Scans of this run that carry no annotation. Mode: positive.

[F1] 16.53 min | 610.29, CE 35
195.21;15,224.19;4,236.20;9,365.29;13,366.24;4,368.19;10,397.27;95,398.24;25,399.28;5,436.26;14,448.24;100,449.27;26,450.36;3,577.34;22,578.32;9,579.43;3,591.26;4,592.23;4

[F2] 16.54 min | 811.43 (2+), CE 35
666.06;25,680.11;96,681.17;18,722.65;26,723.60;6,727.66;9,736.46;100,737.11;92,738.06;11,788.03;23,793.19;11,994.46;10,1065.53;11,1164.63;27,1165.51;15,1166.60;9,1221.56;10,1222.64;9

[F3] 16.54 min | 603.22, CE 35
277.17;4,295.19;5,323.14;100,324.26;19,411.22;21,412.31;2,497.25;5,557.27;9,585.23;31,586.31;21,587.31;6

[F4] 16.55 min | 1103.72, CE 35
485.34;15,486.33;17,504.18;9,514.39;8,536.18;10,607.36;11,647.36;29,648.35;9,665.35;100,666.34;43,667.38;9,892.45;19,893.37;12,1043.46;47,1044.50;26,1083.55;24,1084.63;23,1085.58;8

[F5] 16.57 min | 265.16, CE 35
89.08;4,98.10;2,114.11;10,115.06;9,152.09;7,177.06;71,178.12;7,206.15;18,248.14;100,249.16;18

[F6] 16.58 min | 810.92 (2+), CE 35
665.96;11,666.59;9,679.80;40,680.68;46,722.44;9,723.10;10,736.64;100,737.60;22,788.14;15,793.20;6,794.15;4,1065.55;8,1066.60;5,1164.58;18,1165.62;11,1166.56;4,1221.65;8,1222.71;6

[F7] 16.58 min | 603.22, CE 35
277.13;2,295.15;6,323.12;100,324.20;21,411.21;19,412.21;6,497.17;5,557.28;10,558.43;3,584.61;2,585.25;34,586.23;26,587.34;4

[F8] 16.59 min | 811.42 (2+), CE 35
666.08;27,679.82;45,680.50;49,722.49;15,723.15;17,727.69;7,736.41;100,737.11;82,738.03;10,787.82;12,788.60;17,793.72;7,1065.54;13,1066.60;8,1164.56;33,1165.52;14,1221.63;13,1222.72;10

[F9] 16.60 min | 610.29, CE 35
174.28;4,195.06;15,224.23;4,236.21;10,365.33;11,366.36;4,368.21;15,397.27;100,398.37;22,434.25;4,436.29;11,437.27;4,448.24;93,449.31;23,450.40;4,577.39;23,578.43;9,592.39;4

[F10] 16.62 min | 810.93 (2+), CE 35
665.84;14,666.61;7,680.10;54,681.04;12,722.65;15,727.83;7,736.60;100,737.54;22,787.94;12,788.58;11,793.09;6,794.08;6,1065.64;8,1066.57;4,1164.66;19,1165.54;12,1221.58;8,1222.63;5

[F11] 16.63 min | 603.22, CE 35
277.19;3,295.24;8,323.06;100,324.13;19,411.27;23,412.30;4,497.05;4,557.19;7,558.37;4,568.35;2,585.23;34,586.28;25,587.35;3

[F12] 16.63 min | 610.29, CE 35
174.15;3,195.05;16,236.25;8,365.34;14,366.37;4,368.22;10,397.21;100,398.35;25,399.37;3,434.15;3,436.16;15,437.28;4,448.29;94,449.27;23,450.35;3,577.29;26,578.35;8,592.32;4

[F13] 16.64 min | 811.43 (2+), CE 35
666.14;30,679.84;69,680.56;60,681.56;8,722.69;28,723.59;9,727.72;8,736.37;100,737.00;85,737.64;31,787.85;14,788.65;17,793.61;12,1065.63;16,1164.57;28,1165.59;20,1221.68;17,1222.66;7

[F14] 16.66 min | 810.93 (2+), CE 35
665.86;9,666.64;11,680.13;65,681.08;11,722.61;16,736.62;100,737.59;18,788.08;18,789.06;5,793.23;10,794.25;5,1065.50;9,1066.51;6,1164.64;26,1165.67;14,1166.67;5,1221.61;10,1222.60;5

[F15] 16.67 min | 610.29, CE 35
174.14;4,195.16;16,236.12;12,348.31;4,365.25;13,366.37;5,368.31;10,395.34;4,397.23;90,398.34;27,399.41;5,436.21;12,437.34;3,448.24;100,449.28;30,577.31;22,578.45;7,592.38;4

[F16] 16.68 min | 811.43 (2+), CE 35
666.18;18,679.88;45,680.54;46,722.71;16,723.67;7,727.76;7,736.45;100,737.08;57,737.94;9,788.22;20,789.15;8,793.26;8,994.53;6,1065.45;13,1164.58;22,1165.53;16,1221.54;10,1222.76;10

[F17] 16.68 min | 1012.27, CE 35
353.22;28,379.03;27,547.24;43,548.12;20,587.97;24,616.18;32,691.12;57,692.05;29,717.19;45,718.24;22,745.08;100,746.08;41,820.22;32,821.15;26,883.10;41,937.30;65,938.33;24,994.27;27

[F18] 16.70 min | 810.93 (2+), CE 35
666.21;28,680.08;90,680.93;20,722.66;26,723.62;8,736.40;100,737.07;88,737.91;10,787.93;17,788.68;15,793.65;11,994.46;10,1065.60;14,1066.53;8,1164.59;26,1165.65;20,1221.53;16,1222.71;9

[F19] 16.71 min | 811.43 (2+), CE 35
666.13;22,680.13;93,681.03;14,722.72;16,727.71;8,736.34;84,737.06;100,738.08;12,788.34;16,789.25;6,792.96;8,793.67;7,994.58;7,1065.55;9,1164.63;26,1165.58;18,1166.63;6,1221.55;13

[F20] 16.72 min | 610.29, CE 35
195.14;15,224.19;3,236.21;9,365.27;11,366.22;4,368.26;10,369.33;3,397.25;100,398.30;25,434.26;3,436.18;14,437.30;3,448.29;96,449.31;25,577.27;24,578.33;9,591.65;3,592.39;4

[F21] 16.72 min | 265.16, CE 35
89.17;4,98.10;2,114.07;11,115.12;9,152.20;4,177.11;61,178.12;8,206.29;15,238.10;2,248.14;100,249.28;19

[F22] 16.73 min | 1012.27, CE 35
297.07;26,353.22;45,355.21;23,546.93;46,588.17;46,616.05;39,628.33;19,691.27;40,692.20;47,699.98;32,716.97;33,718.16;22,745.28;100,819.97;59,882.77;38,884.25;37,937.53;59,993.88;18

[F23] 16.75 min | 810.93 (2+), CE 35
666.10;18,667.18;5,679.92;36,680.56;30,722.69;14,723.61;4,727.60;6,736.64;100,737.62;21,787.92;8,788.61;11,793.06;7,794.12;4,994.61;4,1065.53;9,1164.62;21,1165.55;14,1221.63;9

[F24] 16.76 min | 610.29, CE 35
174.13;3,195.20;14,196.15;3,236.27;7,336.40;3,365.20;15,366.34;4,368.34;15,397.25;100,398.32;24,434.23;3,436.25;15,448.29;97,449.36;27,450.36;4,577.43;18,578.30;8,591.42;3

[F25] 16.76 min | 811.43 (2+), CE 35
666.17;20,666.92;6,679.88;35,680.56;30,681.62;5,722.66;14,727.75;6,736.67;100,737.60;18,788.26;21,793.14;5,994.50;4,1065.50;10,1066.53;5,1164.64;17,1165.59;10,1221.59;9,1222.68;5

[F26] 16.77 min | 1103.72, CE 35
339.28;7,485.50;10,486.45;15,607.56;10,632.38;6,647.39;18,648.38;6,665.32;100,666.46;28,667.50;6,745.51;7,875.48;6,892.38;12,1043.41;36,1044.55;14,1045.70;7,1083.68;28,1084.62;17

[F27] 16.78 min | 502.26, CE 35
266.29;6,356.34;5,382.23;33,383.24;6,400.14;6,413.30;7,414.35;5,427.34;5,431.17;5,442.41;5,452.29;7,453.28;16,470.29;100,471.26;27,484.34;30,485.42;52,486.57;15,487.31;9

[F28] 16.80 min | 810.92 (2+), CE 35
308.22;3,666.09;16,667.20;4,680.13;65,681.01;8,722.70;15,736.65;100,737.66;27,788.28;20,793.28;8,793.98;4,994.52;6,1065.49;7,1066.56;5,1164.50;19,1165.54;13,1221.68;7,1222.64;6

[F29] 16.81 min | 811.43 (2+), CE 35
665.93;20,666.65;15,679.82;46,680.54;56,722.59;23,727.71;9,736.38;100,737.10;93,788.18;32,792.89;10,793.65;11,794.70;8,994.48;7,1065.55;13,1164.55;31,1165.58;18,1221.76;12,1222.72;8

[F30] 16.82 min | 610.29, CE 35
195.10;17,236.22;10,365.16;13,366.23;4,368.29;12,396.30;5,397.31;100,398.31;25,399.35;3,436.24;15,437.25;4,448.24;98,449.20;24,450.35;4,577.30;30,578.24;7,591.22;4,592.33;3

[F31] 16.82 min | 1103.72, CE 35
339.34;6,485.33;14,486.23;12,504.19;6,607.55;15,608.45;6,647.41;30,648.45;8,665.36;100,666.37;39,667.47;13,892.39;12,1043.33;25,1044.52;20,1045.75;6,1083.54;14,1084.56;9,1085.63;6

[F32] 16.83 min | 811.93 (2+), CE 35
665.84;7,666.65;8,680.10;53,681.05;11,722.66;15,727.83;4,736.64;100,737.56;21,788.02;12,788.64;7,793.12;8,994.51;4,1065.49;8,1164.56;15,1165.51;10,1166.57;4,1221.67;7,1222.60;4

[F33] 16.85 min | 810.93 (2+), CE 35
665.87;11,666.63;11,680.09;55,681.05;11,722.58;14,727.83;6,736.64;100,737.60;19,788.12;18,789.15;4,793.61;8,1065.58;9,1066.58;5,1164.55;17,1165.60;12,1166.54;4,1221.55;8,1222.60;6

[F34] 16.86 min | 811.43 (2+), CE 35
665.88;9,666.66;7,679.84;35,680.55;35,681.60;6,722.37;10,723.15;8,728.17;6,736.66;100,737.60;22,788.11;15,793.60;7,1065.54;10,1164.59;17,1165.61;8,1166.63;6,1221.71;9,1222.72;7

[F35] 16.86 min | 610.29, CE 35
174.19;3,195.18;13,236.20;6,365.23;12,366.26;3,368.23;10,395.30;4,397.26;100,398.32;23,399.35;3,436.17;14,448.28;90,449.28;23,450.42;3,577.34;22,578.36;7,591.28;4,592.32;4

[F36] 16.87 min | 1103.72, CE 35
339.25;5,340.31;4,485.27;15,486.19;13,504.41;6,607.36;12,647.47;21,648.35;8,665.32;100,666.35;40,667.45;8,892.46;12,893.34;8,1043.44;30,1044.39;22,1045.37;10,1083.56;24,1084.76;14

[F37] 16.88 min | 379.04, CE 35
309.98;100,310.99;13,312.02;28

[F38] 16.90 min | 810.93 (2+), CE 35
308.31;5,666.11;19,679.86;37,680.57;35,681.59;6,722.43;9,723.05;12,727.66;6,736.66;100,737.56;21,787.95;11,788.59;7,994.43;5,1065.47;8,1066.51;6,1164.54;22,1165.55;10,1221.66;8

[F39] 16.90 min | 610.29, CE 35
195.06;13,236.24;9,365.27;12,366.42;4,368.28;13,380.30;2,397.28;100,398.42;23,399.38;4,436.19;12,437.23;3,448.29;96,449.26;23,450.31;2,577.33;22,578.32;8,591.46;2,592.50;4

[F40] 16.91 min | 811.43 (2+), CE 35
666.07;15,680.08;65,681.01;17,722.68;14,727.66;6,736.59;100,737.58;21,787.82;9,788.73;8,793.64;6,994.56;5,1065.52;9,1066.66;5,1164.59;18,1165.63;12,1166.64;4,1221.67;10,1222.60;6

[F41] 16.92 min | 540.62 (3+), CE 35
406.96;2,482.28;4,491.54;12,497.89;3,509.61;8,510.43;2,525.79;5,626.45;3,680.27;10,736.65;100,737.44;12,738.05;4

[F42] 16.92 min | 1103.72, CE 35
339.21;7,485.47;18,486.36;14,504.15;7,607.37;7,647.38;15,648.41;7,665.33;100,666.27;28,667.28;10,891.85;9,892.56;10,893.48;7,1043.48;37,1044.50;17,1045.50;6,1083.77;24,1084.72;17

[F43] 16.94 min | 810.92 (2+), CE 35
666.19;17,680.08;61,681.03;12,722.37;5,723.01;9,727.99;5,736.63;100,737.55;18,788.14;17,793.46;9,994.48;4,1065.54;7,1066.60;3,1164.60;22,1165.53;10,1166.54;3,1221.57;9,1222.70;6

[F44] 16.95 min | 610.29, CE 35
195.18;15,236.23;8,365.21;13,366.35;3,368.29;12,369.20;3,397.27;100,398.31;23,399.40;3,436.25;15,437.30;4,448.28;96,449.31;21,450.36;3,577.32;28,578.37;9,579.35;3,592.35;3

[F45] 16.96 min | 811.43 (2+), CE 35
665.93;11,666.64;11,680.12;59,681.07;11,722.48;7,723.14;8,727.75;5,736.63;100,737.61;21,788.11;18,789.18;6,792.91;5,793.68;6,1065.55;8,1164.61;20,1165.62;14,1166.65;5,1221.64;7

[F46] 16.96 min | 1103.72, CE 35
485.41;8,486.37;9,607.52;14,608.45;8,632.27;11,647.32;25,648.45;8,665.33;100,666.29;39,667.33;12,892.45;17,893.38;7,1043.47;45,1044.48;23,1045.51;8,1083.59;23,1084.67;12,1085.74;8

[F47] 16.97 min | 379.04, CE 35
309.99;100,311.05;11,312.03;27

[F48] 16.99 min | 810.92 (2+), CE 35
666.13;20,680.07;56,681.01;14,722.64;15,727.64;6,736.61;100,737.45;18,738.17;9,788.06;14,793.68;7,994.52;4,1065.55;12,1066.64;3,1164.55;20,1165.60;11,1166.69;4,1221.65;10,1222.59;8

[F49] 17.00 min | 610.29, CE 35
195.20;18,236.24;8,365.22;14,368.34;14,369.29;4,395.30;3,396.65;9,397.30;95,398.30;22,436.24;11,437.31;3,448.31;100,449.39;24,450.29;5,577.31;26,578.38;8,579.46;3,592.25;4

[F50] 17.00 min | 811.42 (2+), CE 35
666.11;15,667.03;4,679.90;38,680.54;32,681.63;6,722.66;14,727.68;4,736.66;100,737.63;18,788.13;13,793.23;10,794.20;5,1065.45;6,1164.65;18,1165.65;10,1166.67;3,1221.69;8,1222.64;5

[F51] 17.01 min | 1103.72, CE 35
391.39;6,485.31;13,486.30;7,607.39;14,632.44;7,647.43;19,648.45;7,665.32;100,666.38;33,667.40;10,834.29;6,891.47;8,892.45;11,893.54;13,1043.48;43,1044.48;20,1083.65;25,1084.72;14

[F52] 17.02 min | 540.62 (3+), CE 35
491.38;7,492.24;2,498.06;10,509.78;10,525.00;4,525.69;5,582.90;2,626.38;3,679.85;3,680.52;3,728.14;2,736.62;100,737.59;18

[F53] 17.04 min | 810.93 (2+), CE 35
666.16;22,667.12;5,680.11;62,681.05;13,722.58;15,727.75;7,736.70;100,737.56;17,788.14;17,789.01;5,793.17;12,794.24;7,1065.51;10,1066.56;6,1164.61;21,1165.71;8,1221.60;8,1222.67;6

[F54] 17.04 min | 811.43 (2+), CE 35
666.12;17,667.11;4,680.13;56,680.99;13,722.66;17,727.83;7,736.64;100,737.43;23,738.19;7,788.17;17,793.28;9,994.45;4,1065.50;7,1066.59;5,1164.63;20,1165.53;11,1221.64;11,1222.60;6

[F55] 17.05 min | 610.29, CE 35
195.06;16,236.24;7,348.38;3,365.27;12,366.38;4,368.26;10,397.28;100,398.29;25,399.36;5,436.20;13,437.33;3,448.24;93,449.29;23,450.41;4,577.33;25,578.30;8,591.28;3,592.30;3

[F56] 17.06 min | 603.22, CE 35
187.07;4,233.08;3,234.18;3,249.15;4,250.24;13,251.20;7,279.18;3,297.09;57,298.21;8,394.16;3,411.24;100,412.21;19,429.38;5,430.36;2,557.28;8,585.29;100,586.26;29,587.26;2

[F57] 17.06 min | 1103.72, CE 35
485.35;11,486.34;12,504.46;5,607.38;10,647.36;16,648.31;9,665.36;100,666.38;28,667.52;5,834.43;5,874.58;5,892.44;12,893.51;5,1043.50;33,1044.47;15,1045.66;6,1083.66;19,1084.63;12

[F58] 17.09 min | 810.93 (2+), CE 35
665.84;12,666.59;12,679.84;49,680.46;33,681.15;10,722.62;14,727.70;6,728.47;5,736.63;100,737.55;23,788.10;18,793.20;9,794.09;5,1065.54;7,1066.58;6,1164.65;20,1165.62;12,1221.61;8

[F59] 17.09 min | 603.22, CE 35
187.13;2,234.26;3,249.15;3,250.19;17,251.19;8,279.23;3,297.08;49,298.20;6,323.21;6,341.15;2,411.19;92,412.30;20,429.28;7,557.43;9,558.43;4,585.23;100,586.34;34,587.40;3

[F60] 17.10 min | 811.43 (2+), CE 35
666.13;19,679.80;32,680.50;40,681.57;5,722.70;18,723.58;5,728.03;5,736.62;100,737.58;17,788.23;14,793.80;6,994.42;5,1065.56;9,1066.66;6,1164.55;21,1165.63;12,1221.66;7,1222.61;6

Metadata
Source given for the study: Solanum melongena
MS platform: LTQ-FT (Thermo Fisher Scientific)
Sample: organism: Solanum melongena; cultivar: Senryounigou; tissue: flesh of fruit
Data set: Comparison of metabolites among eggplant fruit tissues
